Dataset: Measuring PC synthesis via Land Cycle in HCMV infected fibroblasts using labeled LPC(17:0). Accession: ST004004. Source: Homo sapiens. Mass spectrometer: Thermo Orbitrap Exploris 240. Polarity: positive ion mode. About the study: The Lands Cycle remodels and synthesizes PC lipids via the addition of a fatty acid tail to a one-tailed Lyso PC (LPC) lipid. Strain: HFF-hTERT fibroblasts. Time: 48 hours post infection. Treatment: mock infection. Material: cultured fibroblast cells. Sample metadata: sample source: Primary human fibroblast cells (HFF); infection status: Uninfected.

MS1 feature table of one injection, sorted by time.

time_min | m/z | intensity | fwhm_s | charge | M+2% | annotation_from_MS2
11.28 | 880.7177 | 2.6e6 | 4 | 1 | 23 |
11.28 | 964.8104 | 1.9e6 | 4 | 1 | 27 |
11.40 | 794.7234 | 1.1e6 | 6 | 1 | 19 |
11.40 | 878.8171 | 8.7e5 | 7 | 1 | 17 | C55H108NO6+
11.46 | 870.7545 | 8.2e5 | 8 | 1 | - | TG 52:5, C55H96O6 [M+NH4]+
11.47 | 904.8326 | 1.8e6 | 8 | - | - |
11.48 | 820.7389 | 2.0e6 | 8 | - | - | TG 48:2, C51H94O6 [M+NH4]+
11.51 | 821.7423 | 1.2e6 | 8 | - | - |
11.51 | 905.8360 | 1.2e6 | 7 | 1 | - |
11.52 | 896.7701 | 5.2e6 | 6 | 1 | 23 | TG 54:6, C57H98O6 [M+NH4]+
11.52 | 980.8638 | 4.0e6 | 5 | 1 | 26 |
11.52 | 901.7254 | 1.4e6 | 7 | 1 | 22 |
11.52 | 966.8483 | 8.9e5 | 4 | 1 | 29 |
11.61 | 846.7547 | 1.6e6 | 10 | 1 | 21 | TG 50:3, C53H96O6 [M+NH4]+
11.61 | 930.8483 | 1.3e6 | 9 | 1 | 22 |
11.72 | 956.8638 | 2.6e6 | 8 | - | - |
11.74 | 872.7701 | 4.1e6 | 8 | 1 | 20 |
11.74 | 877.7255 | 1.2e6 | 8 | 1 | 21 |
11.74 | 796.7389 | 1.1e6 | 5 | 1 | 17 | TG 46:0, C49H94O6 [M+NH4]+
11.76 | 957.8672 | 1.8e6 | 8 | - | - |
11.76 | 880.8327 | 9.4e5 | 5 | 1 | 22 |
11.77 | 619.5424 | 9.2e5 | 5 | 1 | 14 |
11.79 | 714.6184 | 5.0e6 | 4 | 1 | 16 | CE 22:6, C49H76O2 [M+NH4]+
11.79 | 719.5737 | 2.5e6 | 4 | 1 | 14 |
11.80 | 798.7124 | 3.9e6 | 4 | 1 | 21 |
11.84 | 898.7856 | 6.9e6 | 7 | 1 | 19 | TG 54:5, C57H100O6 [M+NH4]+
11.84 | 822.7544 | 4.9e6 | 6 | 1 | 16 | TG 48:1, C51H96O6 [M+NH4]+
11.84 | 982.8793 | 4.3e6 | 6 | 1 | 23 |
11.84 | 906.8481 | 3.8e6 | 6 | 1 | 22 |
11.84 | 903.7409 | 1.6e6 | 7 | 1 | 21 |
11.84 | 827.7098 | 1.2e6 | 6 | 1 | 17 | C51H96NaO6+
11.84 | 968.8636 | 1.0e6 | 7 | 1 | - |
11.84 | 892.8326 | 8.0e5 | 6 | 1 | - |
11.87 | 640.6026 | 2.0e6 | 4 | 1 | 10 | CE 16:1, C43H74O2 [M+NH4]+
11.87 | 1268.1267 | 8.4e5 | 4 | 1 | 47 |
11.88 | 369.3516 | 4.7e6 | 6 | 1 | 4 |
11.88 | 645.5580 | 3.6e6 | 5 | 1 | 12 |
11.88 | 724.6966 | 2.7e6 | 5 | 1 | 14 |
11.89 | 690.6183 | 2.2e6 | 4 | 1 | 16 | CE 20:4, C47H76O2 [M+NH4]+
11.90 | 774.7123 | 2.5e6 | 4 | 1 | 19 |
